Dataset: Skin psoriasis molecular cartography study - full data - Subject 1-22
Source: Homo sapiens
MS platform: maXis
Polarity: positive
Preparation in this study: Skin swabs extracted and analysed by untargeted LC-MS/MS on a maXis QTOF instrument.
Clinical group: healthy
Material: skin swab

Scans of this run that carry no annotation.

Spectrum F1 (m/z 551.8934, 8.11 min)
| m/z | rel. int. |
|---|---|
| 89.059 | 581 |
| 133.088 | 333 |
| 177.113 | 733 |
| 221.138 | 217 |
| 265.173 | 229 |
| 276.149 | 426 |
| 298.169 | 255 |
| 298.348 | 436 |
| 342.347 | 242 |
| 417.244 | 292 |
| 543.377 | 657 |
| 549.377 | 478 |
| 550.384 | 295 |
| 551.891 | 999 |

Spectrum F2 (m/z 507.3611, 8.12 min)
| m/z | rel. int. |
|---|---|
| 89.058 | 90 |
| 133.082 | 272 |
| 177.110 | 185 |
| 181.197 | 92 |
| 215.127 | 85 |
| 221.138 | 132 |
| 239.083 | 101 |
| 241.099 | 85 |
| 243.151 | 150 |
| 324.800 | 90 |
| 341.333 | 88 |
| 504.375 | 99 |
| 505.342 | 118 |
| 507.363 | 999 |

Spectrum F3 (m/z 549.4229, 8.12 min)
| m/z | rel. int. |
|---|---|
| 89.064 | 493 |
| 131.066 | 590 |
| 133.086 | 999 |
| 179.116 | 409 |
| 227.142 | 421 |
| 232.121 | 469 |
| 239.132 | 397 |
| 273.205 | 493 |
| 298.340 | 475 |
| 341.309 | 512 |
| 543.375 | 728 |
| 543.879 | 788 |
| 546.437 | 397 |
| 547.392 | 481 |

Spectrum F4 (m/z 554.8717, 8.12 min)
| m/z | rel. int. |
|---|---|
| 89.058 | 189 |
| 104.010 | 184 |
| 133.087 | 593 |
| 134.090 | 282 |
| 195.139 | 207 |
| 221.136 | 219 |
| 543.879 | 202 |
| 551.396 | 277 |
| 551.638 | 494 |
| 551.670 | 323 |
| 552.393 | 552 |
| 552.620 | 525 |
| 552.661 | 232 |
| 554.875 | 999 |

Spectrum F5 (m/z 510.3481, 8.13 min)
| m/z | rel. int. |
|---|---|
| 89.064 | 454 |
| 133.085 | 795 |
| 141.089 | 143 |
| 141.165 | 318 |
| 177.112 | 381 |
| 283.176 | 149 |
| 297.311 | 158 |
| 327.215 | 151 |
| 341.334 | 259 |
| 437.233 | 160 |
| 443.290 | 240 |
| 507.365 | 273 |
| 508.368 | 431 |
| 510.351 | 999 |

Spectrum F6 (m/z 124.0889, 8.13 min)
| m/z | rel. int. |
|---|---|
| 123.052 | 5 |
| 123.094 | 41 |
| 124.036 | 123 |
| 124.087 | 999 |

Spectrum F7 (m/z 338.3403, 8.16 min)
| m/z | rel. int. |
|---|---|
| 183.135 | 91 |
| 203.103 | 74 |
| 203.129 | 67 |
| 256.261 | 999 |
| 257.264 | 186 |
| 280.151 | 40 |
| 290.143 | 70 |
| 320.175 | 58 |
| 336.208 | 95 |
| 338.337 | 575 |

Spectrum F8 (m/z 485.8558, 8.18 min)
| m/z | rel. int. |
|---|---|
| 89.061 | 999 |
| 121.100 | 590 |
| 125.133 | 538 |
| 127.039 | 469 |
| 133.080 | 484 |
| 147.061 | 545 |
| 177.118 | 674 |
| 196.140 | 454 |
| 211.126 | 969 |
| 211.243 | 530 |
| 254.139 | 477 |
| 275.123 | 659 |
| 333.208 | 764 |
| 351.196 | 855 |

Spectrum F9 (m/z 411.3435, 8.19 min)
| m/z | rel. int. |
|---|---|
| 95.085 | 163 |
| 122.105 | 163 |
| 228.180 | 172 |
| 264.185 | 179 |
| 297.127 | 124 |
| 369.155 | 199 |
| 396.425 | 156 |
| 409.259 | 146 |
| 409.351 | 107 |
| 409.798 | 88 |
| 411.340 | 999 |

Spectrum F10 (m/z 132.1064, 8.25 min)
| m/z | rel. int. |
|---|---|
| 86.100 | 999 |

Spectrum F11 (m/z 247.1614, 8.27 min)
| m/z | rel. int. |
|---|---|
| 124.088 | 999 |
| 149.071 | 124 |
| 165.115 | 109 |
| 166.094 | 76 |
| 219.022 | 37 |

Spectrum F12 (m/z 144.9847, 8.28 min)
| m/z | rel. int. |
|---|---|
| 86.097 | 243 |
| 102.072 | 385 |
| 104.041 | 138 |
| 116.110 | 160 |
| 121.964 | 999 |
| 144.982 | 618 |

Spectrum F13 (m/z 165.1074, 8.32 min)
| m/z | rel. int. |
|---|---|
| 124.083 | 328 |
| 125.070 | 173 |
| 148.083 | 321 |
| 165.110 | 999 |

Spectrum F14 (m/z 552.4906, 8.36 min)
| m/z | rel. int. |
|---|---|
| 89.059 | 29 |
| 133.083 | 28 |
| 155.107 | 29 |
| 183.057 | 37 |
| 239.175 | 35 |
| 295.172 | 30 |
| 298.345 | 146 |
| 381.301 | 33 |
| 445.124 | 33 |
| 535.456 | 90 |
| 537.465 | 39 |
| 549.601 | 29 |
| 550.627 | 999 |
| 552.486 | 117 |

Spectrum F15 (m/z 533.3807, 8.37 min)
| m/z | rel. int. |
|---|---|
| 126.063 | 97 |
| 133.084 | 83 |
| 169.028 | 70 |
| 176.150 | 77 |
| 177.109 | 66 |
| 282.316 | 94 |
| 329.217 | 103 |
| 341.102 | 82 |
| 438.983 | 64 |
| 454.371 | 64 |
| 489.818 | 63 |
| 501.397 | 64 |
| 531.407 | 83 |
| 533.389 | 999 |

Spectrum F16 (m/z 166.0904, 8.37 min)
| m/z | rel. int. |
|---|---|
| 124.087 | 999 |
| 125.076 | 161 |
| 125.913 | 77 |
| 126.087 | 122 |

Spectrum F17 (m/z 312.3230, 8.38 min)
| m/z | rel. int. |
|---|---|
| 125.083 | 53 |
| 166.098 | 50 |
| 187.181 | 61 |
| 196.086 | 49 |
| 197.232 | 101 |
| 213.074 | 53 |
| 251.954 | 43 |
| 254.139 | 51 |
| 270.145 | 45 |
| 272.036 | 21 |
| 272.169 | 99 |
| 274.923 | 58 |
| 312.326 | 999 |

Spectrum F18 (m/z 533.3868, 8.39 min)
| m/z | rel. int. |
|---|---|
| 101.056 | 72 |
| 115.071 | 74 |
| 137.057 | 79 |
| 161.097 | 38 |
| 196.861 | 60 |
| 225.109 | 70 |
| 325.276 | 37 |
| 373.242 | 38 |
| 429.285 | 39 |
| 453.365 | 61 |
| 497.412 | 56 |
| 516.490 | 39 |
| 531.373 | 48 |
| 533.381 | 999 |

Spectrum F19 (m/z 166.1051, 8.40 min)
| m/z | rel. int. |
|---|---|
| 107.057 | 198 |
| 124.084 | 999 |
| 125.083 | 352 |
| 151.017 | 563 |

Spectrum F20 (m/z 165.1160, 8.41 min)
| m/z | rel. int. |
|---|---|
| 108.060 | 263 |
| 124.084 | 999 |
| 125.094 | 244 |

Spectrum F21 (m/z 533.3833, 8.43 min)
| m/z | rel. int. |
|---|---|
| 176.080 | 41 |
| 232.079 | 67 |
| 236.142 | 54 |
| 259.141 | 41 |
| 296.265 | 41 |
| 324.339 | 55 |
| 353.318 | 53 |
| 389.316 | 56 |
| 390.310 | 50 |
| 497.434 | 55 |
| 516.402 | 45 |
| 530.418 | 49 |
| 531.426 | 46 |
| 533.385 | 999 |

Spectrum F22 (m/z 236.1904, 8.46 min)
| m/z | rel. int. |
|---|---|
| 86.094 | 999 |
| 116.093 | 88 |
| 179.107 | 256 |
| 190.016 | 210 |
| 192.115 | 180 |

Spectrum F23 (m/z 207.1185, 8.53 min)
| m/z | rel. int. |
|---|---|
| 108.044 | 158 |
| 124.086 | 216 |
| 125.071 | 125 |
| 147.052 | 101 |
| 148.089 | 305 |
| 149.086 | 132 |
| 164.120 | 130 |
| 165.083 | 110 |
| 165.113 | 999 |
| 166.097 | 233 |
| 188.027 | 118 |
| 190.049 | 130 |

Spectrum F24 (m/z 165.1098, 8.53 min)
| m/z | rel. int. |
|---|---|
| 124.086 | 999 |
| 125.073 | 222 |

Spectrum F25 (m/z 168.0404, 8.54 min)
| m/z | rel. int. |
|---|---|
| 124.088 | 648 |
| 125.072 | 615 |
| 126.092 | 724 |
| 151.011 | 999 |

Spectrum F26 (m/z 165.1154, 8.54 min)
| m/z | rel. int. |
|---|---|
| 124.088 | 999 |
| 148.082 | 91 |
| 165.113 | 947 |

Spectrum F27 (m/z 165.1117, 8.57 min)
| m/z | rel. int. |
|---|---|
| 84.040 | 88 |
| 124.089 | 495 |
| 126.115 | 30 |
| 146.126 | 26 |
| 148.086 | 131 |
| 165.112 | 999 |

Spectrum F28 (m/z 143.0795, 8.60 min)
| m/z | rel. int. |
|---|---|
| 85.039 | 280 |
| 101.071 | 999 |
| 102.065 | 140 |
| 143.079 | 871 |

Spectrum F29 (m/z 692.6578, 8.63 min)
| m/z | rel. int. |
|---|---|
| 108.085 | 230 |
| 115.073 | 256 |
| 117.090 | 503 |
| 137.103 | 123 |
| 175.131 | 818 |
| 233.175 | 365 |
| 234.184 | 123 |
| 252.240 | 151 |
| 280.262 | 509 |
| 291.215 | 193 |
| 298.280 | 140 |
| 308.293 | 228 |
| 689.503 | 128 |
| 692.652 | 999 |

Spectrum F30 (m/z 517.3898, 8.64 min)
| m/z | rel. int. |
|---|---|
| 100.108 | 111 |
| 161.137 | 152 |
| 212.135 | 135 |
| 216.921 | 138 |
| 233.039 | 116 |
| 233.112 | 999 |
| 234.110 | 58 |
| 236.136 | 44 |
| 274.791 | 46 |
| 323.178 | 140 |
| 476.446 | 87 |

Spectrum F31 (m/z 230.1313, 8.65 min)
| m/z | rel. int. |
|---|---|
| 148.086 | 999 |
| 149.070 | 477 |
| 150.068 | 792 |
| 169.043 | 387 |
| 190.096 | 765 |
| 190.949 | 108 |

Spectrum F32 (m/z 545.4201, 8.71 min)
| m/z | rel. int. |
|---|---|
| 101.058 | 150 |
| 166.156 | 201 |
| 205.998 | 263 |
| 211.038 | 153 |
| 233.028 | 193 |
| 261.144 | 999 |
| 262.151 | 216 |
| 387.153 | 169 |
| 461.294 | 83 |
| 512.444 | 256 |

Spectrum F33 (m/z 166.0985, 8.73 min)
| m/z | rel. int. |
|---|---|
| 124.086 | 95 |
| 125.079 | 31 |
| 126.066 | 21 |
| 166.097 | 999 |

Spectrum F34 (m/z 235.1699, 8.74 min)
| m/z | rel. int. |
|---|---|
| 86.097 | 999 |
| 87.977 | 85 |
| 176.087 | 57 |
| 192.085 | 70 |
| 193.131 | 134 |
| 217.166 | 110 |

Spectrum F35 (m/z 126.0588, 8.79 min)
| m/z | rel. int. |
|---|---|
| 85.037 | 741 |
| 107.084 | 999 |

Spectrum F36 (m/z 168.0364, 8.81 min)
| m/z | rel. int. |
|---|---|
| 150.067 | 488 |
| 151.015 | 441 |
| 152.003 | 346 |
| 157.871 | 94 |
| 168.038 | 999 |

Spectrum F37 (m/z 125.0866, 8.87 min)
| m/z | rel. int. |
|---|---|
| 85.046 | 71 |
| 97.103 | 50 |
| 125.085 | 999 |

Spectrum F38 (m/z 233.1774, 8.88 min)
| m/z | rel. int. |
|---|---|
| 86.095 | 999 |
| 148.090 | 201 |
| 150.067 | 205 |
| 173.024 | 196 |
| 191.095 | 121 |
| 192.150 | 255 |
| 214.096 | 171 |

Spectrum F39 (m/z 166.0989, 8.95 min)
| m/z | rel. int. |
|---|---|
| 124.087 | 109 |
| 166.096 | 999 |

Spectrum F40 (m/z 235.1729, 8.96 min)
| m/z | rel. int. |
|---|---|
| 86.099 | 999 |
| 176.050 | 353 |
| 206.128 | 468 |
| 216.081 | 224 |

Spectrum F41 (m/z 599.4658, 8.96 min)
| m/z | rel. int. |
|---|---|
| 117.094 | 100 |
| 125.090 | 90 |
| 183.102 | 85 |
| 258.229 | 54 |
| 275.277 | 62 |
| 281.173 | 73 |
| 296.181 | 57 |
| 310.205 | 76 |
| 317.168 | 282 |
| 323.148 | 65 |
| 411.362 | 999 |
| 412.362 | 460 |
| 413.367 | 126 |
| 503.359 | 56 |

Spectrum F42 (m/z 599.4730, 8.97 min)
| m/z | rel. int. |
|---|---|
| 95.085 | 41 |
| 157.096 | 37 |
| 159.118 | 55 |
| 175.111 | 37 |
| 203.123 | 73 |
| 251.140 | 43 |
| 295.200 | 45 |
| 299.194 | 36 |
| 317.174 | 178 |
| 329.332 | 36 |
| 395.355 | 67 |
| 411.363 | 999 |
| 412.363 | 329 |
| 546.386 | 41 |

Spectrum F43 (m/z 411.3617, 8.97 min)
| m/z | rel. int. |
|---|---|
| 107.086 | 201 |
| 134.074 | 142 |
| 218.212 | 177 |
| 251.236 | 201 |
| 327.305 | 180 |
| 335.923 | 135 |
| 353.284 | 97 |
| 353.321 | 246 |
| 409.255 | 104 |
| 411.357 | 999 |

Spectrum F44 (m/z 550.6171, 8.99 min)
| m/z | rel. int. |
|---|---|
| 175.129 | 190 |
| 183.064 | 190 |
| 250.116 | 186 |
| 280.263 | 205 |
| 296.330 | 186 |
| 298.344 | 999 |
| 300.333 | 77 |
| 390.064 | 62 |
| 547.347 | 108 |
| 547.420 | 120 |
| 548.424 | 74 |

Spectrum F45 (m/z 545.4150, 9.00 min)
| m/z | rel. int. |
|---|---|
| 110.074 | 175 |
| 211.040 | 235 |
| 212.142 | 113 |
| 233.116 | 364 |
| 234.118 | 159 |
| 380.292 | 95 |
| 511.480 | 143 |
| 525.429 | 124 |
| 542.506 | 78 |
| 543.409 | 38 |
| 545.413 | 999 |

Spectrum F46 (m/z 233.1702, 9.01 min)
| m/z | rel. int. |
|---|---|
| 83.061 | 409 |
| 86.095 | 999 |
| 130.021 | 345 |
| 190.901 | 730 |
| 192.087 | 175 |
| 215.041 | 251 |

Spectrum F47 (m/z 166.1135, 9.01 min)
| m/z | rel. int. |
|---|---|
| 124.087 | 999 |

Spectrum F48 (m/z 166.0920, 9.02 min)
| m/z | rel. int. |
|---|---|
| 107.086 | 151 |
| 124.087 | 999 |
| 148.087 | 157 |

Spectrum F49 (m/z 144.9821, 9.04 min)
| m/z | rel. int. |
|---|---|
| 85.039 | 64 |
| 87.017 | 91 |
| 87.061 | 48 |
| 103.956 | 66 |
| 104.045 | 165 |
| 121.966 | 708 |
| 131.959 | 209 |
| 144.981 | 999 |

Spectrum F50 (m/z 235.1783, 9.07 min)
| m/z | rel. int. |
|---|---|
| 86.094 | 130 |
| 235.179 | 999 |

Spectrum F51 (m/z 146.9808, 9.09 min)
| m/z | rel. int. |
|---|---|
| 103.047 | 93 |
| 104.046 | 355 |
| 105.006 | 123 |
| 105.956 | 116 |
| 121.966 | 110 |
| 123.966 | 735 |
| 130.024 | 123 |
| 146.979 | 999 |

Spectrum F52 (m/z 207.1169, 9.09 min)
| m/z | rel. int. |
|---|---|
| 124.085 | 103 |
| 161.108 | 155 |
| 165.114 | 999 |
| 166.103 | 181 |
| 167.103 | 235 |
| 168.167 | 37 |

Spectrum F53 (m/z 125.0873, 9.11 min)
| m/z | rel. int. |
|---|---|
| 86.996 | 999 |

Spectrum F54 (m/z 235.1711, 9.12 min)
| m/z | rel. int. |
|---|---|
| 86.096 | 999 |
| 164.080 | 70 |
| 178.120 | 115 |

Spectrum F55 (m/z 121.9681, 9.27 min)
| m/z | rel. int. |
|---|---|
| 80.944 | 270 |
| 105.070 | 396 |
| 121.966 | 999 |

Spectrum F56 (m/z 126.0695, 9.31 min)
| m/z | rel. int. |
|---|---|
| 84.056 | 123 |
| 85.042 | 95 |
| 126.066 | 999 |

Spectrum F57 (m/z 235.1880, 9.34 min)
| m/z | rel. int. |
|---|---|
| 86.097 | 999 |
| 87.979 | 490 |
| 104.009 | 359 |
| 178.103 | 293 |
| 180.066 | 317 |
| 207.143 | 203 |

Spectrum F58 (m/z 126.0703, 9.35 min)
| m/z | rel. int. |
|---|---|
| 125.087 | 602 |
| 126.066 | 999 |
| 126.094 | 161 |

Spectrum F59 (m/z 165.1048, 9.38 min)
| m/z | rel. int. |
|---|---|
| 120.077 | 275 |
| 124.089 | 999 |
| 125.073 | 260 |
| 148.095 | 317 |

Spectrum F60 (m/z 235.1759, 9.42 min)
| m/z | rel. int. |
|---|---|
| 86.096 | 999 |
| 177.039 | 134 |
